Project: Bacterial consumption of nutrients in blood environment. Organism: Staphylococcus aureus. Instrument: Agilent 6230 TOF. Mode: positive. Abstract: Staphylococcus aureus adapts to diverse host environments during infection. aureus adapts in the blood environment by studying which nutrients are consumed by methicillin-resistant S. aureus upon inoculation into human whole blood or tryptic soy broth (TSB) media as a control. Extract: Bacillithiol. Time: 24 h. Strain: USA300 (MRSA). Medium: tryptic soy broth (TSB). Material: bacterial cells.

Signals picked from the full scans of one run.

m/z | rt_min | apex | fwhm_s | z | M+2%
361.242 | 14.52 | 1.6e4 | 20 | - | -
184.032 | 14.52 | 1.5e4 | 9 | - | -
184.057 | 14.52 | 1.2e4 | 9 | - | -
258.060 | 14.52 | 5.9e3 | 28 | - | -
271.050 | 14.54 | 1.1e4 | 53 | - | -
285.087 | 14.54 | 8.9e3 | 17 | - | -
271.086 | 14.54 | 7.5e3 | 15 | - | -
218.092 | 14.56 | 6.5e3 | 5 | - | -
561.373 | 14.56 | 6.4e3 | 17 | 2 | -
227.116 | 14.57 | 7.9e3 | 30 | - | -
222.072 | 14.57 | 7.4e3 | 63 | - | -
305.145 | 14.59 | 6.7e3 | 18 | - | -
100.018 | 14.61 | 1.6e4 | 165 | - | -
75.530 | 14.62 | 8.0e3 | 180 | - | -
407.319 | 14.64 | 6.9e3 | 20 | - | -
118.529 | 14.64 | 6.4e3 | 36 | - | -
144.120 | 14.67 | 6.4e3 | 4 | - | -
285.091 | 14.69 | 9.3e3 | 13 | - | -
71.952 | 14.69 | 7.1e3 | 159 | - | -
217.591 | 14.71 | 2.0e4 | 268 | - | -
195.068 | 14.71 | 6.8e3 | 14 | - | -
213.107 | 14.72 | 8.5e3 | 40 | - | -
227.113 | 14.72 | 8.1e3 | 18 | - | -
255.114 | 14.72 | 6.9e3 | 7 | - | -
305.141 | 14.72 | 6.9e3 | 30 | - | -
102.034 | 14.76 | 7.7e3 | 132 | - | -
144.116 | 14.76 | 6.7e3 | 15 | - | -
113.066 | 14.76 | 6.6e3 | 59 | - | -
178.137 | 14.77 | 4.9e4 | 13 | 2 | -
270.115 | 14.77 | 6.6e3 | 11 | - | -
80.014 | 14.79 | 1.1e4 | 17 | - | -
227.117 | 14.79 | 8.9e3 | 11 | - | -
169.623 | 14.79 | 6.7e3 | 13 | - | -
223.087 | 14.81 | 7.0e3 | 8 | - | -
111.561 | 14.82 | 1.5e4 | 175 | - | -
144.068 | 14.82 | 9.1e3 | 223 | - | -
200.030 | 14.82 | 8.6e3 | 9 | - | -
218.096 | 14.82 | 8.5e3 | 27 | - | -
351.250 | 14.82 | 7.0e3 | 19 | 3 | -
195.124 | 14.82 | 6.7e3 | 24 | - | -
245.123 | 14.82 | 6.7e3 | 49 | - | -
359.063 | 14.84 | 6.3e3 | 80 | - | -
197.077 | 14.86 | 3.6e4 | 23 | - | -
399.261 | 14.86 | 6.3e3 | 17 | - | -
258.057 | 14.86 | 6.0e3 | 35 | - | -
184.037 | 14.87 | 1.7e4 | 8 | - | -
78.524 | 14.89 | 2.3e4 | 187 | - | -
92.028 | 14.89 | 6.2e3 | 196 | - | -
213.105 | 14.91 | 8.4e3 | 19 | - | -
207.676 | 14.91 | 8.3e3 | 16 | - | -
245.126 | 14.91 | 6.8e3 | 12 | - | -
226.600 | 14.92 | 9.6e3 | 251 | - | -
339.217 | 14.92 | 7.1e3 | 115 | - | -
231.116 | 14.92 | 6.8e3 | 17 | - | -
270.116 | 14.94 | 6.7e3 | 12 | - | -
132.113 | 14.96 | 1.2e4 | 19 | - | -
91.546 | 14.96 | 7.3e3 | 216 | - | -
223.086 | 14.96 | 7.1e3 | 35 | - | -
255.120 | 14.97 | 8.5e3 | 37 | - | -
271.086 | 14.97 | 7.3e3 | 16 | - | -
70.997 | 14.99 | 1.6e4 | 175 | - | -
87.029 | 15.01 | 1.2e4 | 171 | - | -
217.108 | 15.02 | 9.9e3 | 142 | - | -
369.239 | 15.04 | 6.4e3 | 20 | - | -
184.032 | 15.06 | 1.6e4 | 50 | - | -
84.038 | 15.06 | 1.3e4 | 197 | - | -
222.070 | 15.07 | 7.3e3 | 34 | - | -
184.057 | 15.09 | 1.2e4 | 50 | - | -
213.109 | 15.09 | 9.2e3 | 30 | - | -
227.118 | 15.09 | 8.4e3 | 21 | - | -
195.067 | 15.11 | 7.7e3 | 12 | - | -
258.055 | 15.11 | 6.1e3 | 8 | - | -
94.061 | 15.12 | 1.1e4 | 116 | - | -
399.253 | 15.12 | 6.3e3 | 13 | - | -
77.008 | 15.14 | 1.2e4 | 191 | - | -
206.072 | 15.14 | 7.4e3 | 110 | - | -
115.119 | 15.16 | 7.9e3 | 153 | - | -
295.215 | 15.16 | 7.7e3 | 57 | - | -
281.178 | 15.17 | 1.3e4 | 102 | - | -
526.871 | 15.19 | 6.6e3 | 17 | - | -
246.092 | 15.21 | 4.8e4 | 135 | - | -
389.264 | 15.21 | 1.1e4 | 25 | - | -
245.126 | 15.21 | 6.7e3 | 10 | - | -
351.249 | 15.22 | 7.4e3 | 18 | 3 | -
526.369 | 15.24 | 9.7e3 | 21 | - | -
285.088 | 15.24 | 9.1e3 | 35 | - | -
171.102 | 15.24 | 8.5e3 | 132 | - | -
223.089 | 15.24 | 6.5e3 | 13 | - | -
583.383 | 15.26 | 1.4e4 | 33 | 2 | -
90.056 | 15.26 | 1.2e4 | 25 | - | -
389.597 | 15.27 | 7.2e3 | 19 | - | -
271.049 | 15.29 | 9.3e3 | 6 | - | -
384.161 | 15.29 | 6.3e3 | 116 | - | -
197.077 | 15.31 | 3.8e4 | 6 | - | -
70.031 | 15.31 | 6.4e3 | 105 | - | -
280.260 | 15.31 | 6.4e3 | 36 | - | -
183.089 | 15.32 | 2.6e4 | 162 | - | -
215.131 | 15.34 | 7.2e3 | 116 | - | -
195.122 | 15.34 | 6.1e3 | 20 | - | -
83.049 | 15.36 | 1.7e4 | 151 | - | -
271.068 | 15.37 | 8.1e3 | 11 | - | -
264.106 | 15.37 | 7.3e3 | 124 | - | -
103.124 | 15.39 | 1.1e4 | 113 | - | -
218.094 | 15.39 | 7.9e3 | 30 | - | -
255.117 | 15.39 | 7.9e3 | 17 | - | -
153.078 | 15.41 | 7.4e3 | 211 | - | -
369.235 | 15.42 | 7.4e3 | 91 | - | -
206.073 | 15.44 | 5.9e3 | 21 | - | -
178.131 | 15.46 | 1.1e4 | 28 | - | -
359.166 | 15.46 | 7.1e3 | 7 | - | -
640.399 | 15.51 | 1.1e4 | 13 | 2 | -
305.142 | 15.51 | 6.0e3 | 14 | - | -
186.153 | 15.54 | 3.2e4 | 17 | 2 | -
227.116 | 15.56 | 7.5e3 | 8 | - | -
335.105 | 15.57 | 1.1e4 | 250 | - | -
137.068 | 15.57 | 1.0e4 | 303 | - | -
170.090 | 15.57 | 7.1e3 | 74 | - | -
222.070 | 15.57 | 6.4e3 | 8 | - | -
128.571 | 15.61 | 9.5e3 | 62 | - | -
142.093 | 15.61 | 8.0e3 | 205 | - | -
295.219 | 15.61 | 7.5e3 | 15 | - | -
110.541 | 15.62 | 4.6e4 | 194 | - | -
69.515 | 15.62 | 4.6e4 | 192 | - | -
131.056 | 15.62 | 4.4e4 | 182 | - | -
136.567 | 15.62 | 3.4e4 | 187 | - | -
202.048 | 15.62 | 1.4e4 | 188 | - | -
112.060 | 15.62 | 1.1e4 | 253 | - | -
84.960 | 15.64 | 1.2e4 | 141 | - | -
99.554 | 15.64 | 1.1e4 | 206 | - | -
230.076 | 15.64 | 1.1e4 | 166 | - | -
185.603 | 15.64 | 1.1e4 | 201 | - | -
135.556 | 15.64 | 9.4e3 | 157 | - | -
317.132 | 15.64 | 8.5e3 | 199 | - | -
227.113 | 15.64 | 8.5e3 | 19 | - | -
305.130 | 15.64 | 8.5e3 | 6 | - | -
94.055 | 15.64 | 6.6e3 | 16 | - | -
70.031 | 15.64 | 6.4e3 | 47 | - | -
107.545 | 15.66 | 4.3e4 | 190 | - | -
90.547 | 15.66 | 4.1e4 | 217 | - | -
247.093 | 15.66 | 2.2e4 | 182 | 1 | -
131.572 | 15.66 | 1.8e4 | 186 | - | -
168.055 | 15.66 | 1.8e4 | 246 | - | -
168.586 | 15.66 | 1.5e4 | 189 | - | -
91.048 | 15.66 | 1.1e4 | 206 | - | -
213.106 | 15.66 | 8.6e3 | 17 | - | -
245.122 | 15.66 | 8.0e3 | 9 | - | -
236.762 | 15.66 | 7.3e3 | 12 | - | -
143.003 | 15.67 | 5.2e4 | 166 | 1 | -
63.005 | 15.67 | 4.8e4 | 178 | - | -
148.576 | 15.67 | 4.2e4 | 190 | 1 | -
90.029 | 15.67 | 4.0e4 | 178 | - | -
102.553 | 15.67 | 2.5e4 | 201 | - | -
184.037 | 15.67 | 2.2e4 | 12 | - | -
115.042 | 15.67 | 9.6e3 | 182 | - | -
269.037 | 15.67 | 9.5e3 | 152 | - | -
231.114 | 15.67 | 7.6e3 | 93 | - | -
191.047 | 15.67 | 7.4e3 | 7 | - | -
100.532 | 15.67 | 6.3e3 | 12 | - | -
195.119 | 15.67 | 6.1e3 | 11 | - | -
249.073 | 15.67 | 6.1e3 | 19 | - | -
160.178 | 15.69 | 3.0e4 | 15 | - | -
225.059 | 15.69 | 2.4e4 | 177 | - | -
185.070 | 15.69 | 2.1e4 | 216 | - | -
165.590 | 15.69 | 1.8e4 | 184 | - | -
156.073 | 15.69 | 1.2e4 | 337 | - | -
160.079 | 15.69 | 9.9e3 | 168 | - | -
200.034 | 15.69 | 9.9e3 | 84 | - | -
142.564 | 15.69 | 9.4e3 | 158 | - | -
210.995 | 15.69 | 7.3e3 | 155 | - | -
217.037 | 15.69 | 6.9e3 | 8 | - | -
120.567 | 15.71 | 1.2e4 | 174 | - | -
164.579 | 15.71 | 8.4e3 | 173 | - | -
158.578 | 15.71 | 7.2e3 | 151 | - | -
244.094 | 15.72 | 1.2e4 | 161 | - | -
147.025 | 15.72 | 1.2e4 | 245 | - | -
157.584 | 15.72 | 8.7e3 | 163 | - | -
140.578 | 15.72 | 8.4e3 | 102 | - | -
159.004 | 15.72 | 6.5e3 | 48 | - | -
209.081 | 15.74 | 1.7e4 | 277 | - | -
171.587 | 15.74 | 1.0e4 | 203 | - | -
255.119 | 15.74 | 9.0e3 | 46 | - | -
191.050 | 15.74 | 6.8e3 | 9 | - | -
208.074 | 15.74 | 6.0e3 | 10 | - | -
120.069 | 15.76 | 1.8e4 | 235 | - | -
233.076 | 15.76 | 1.5e4 | 159 | - | -
223.085 | 15.76 | 9.7e3 | 63 | - | -
195.068 | 15.76 | 9.7e3 | 42 | - | -
150.070 | 15.76 | 9.5e3 | 193 | - | -
275.084 | 15.76 | 9.2e3 | 113 | - | -
258.058 | 15.76 | 8.8e3 | 29 | - | -
217.042 | 15.76 | 7.7e3 | 30 | - | -
197.578 | 15.76 | 7.2e3 | 169 | - | -
259.009 | 15.76 | 6.7e3 | 4 | - | -
176.030 | 15.76 | 6.6e3 | 96 | - | -
235.082 | 15.77 | 5.0e4 | 247 | - | -
245.066 | 15.77 | 1.5e4 | 111 | - | -
204.044 | 15.77 | 9.2e3 | 26 | - | -
253.109 | 15.77 | 6.2e3 | 16 | - | -
177.085 | 15.79 | 3.1e4 | 202 | - | -
222.071 | 15.79 | 1.1e4 | 57 | - | -
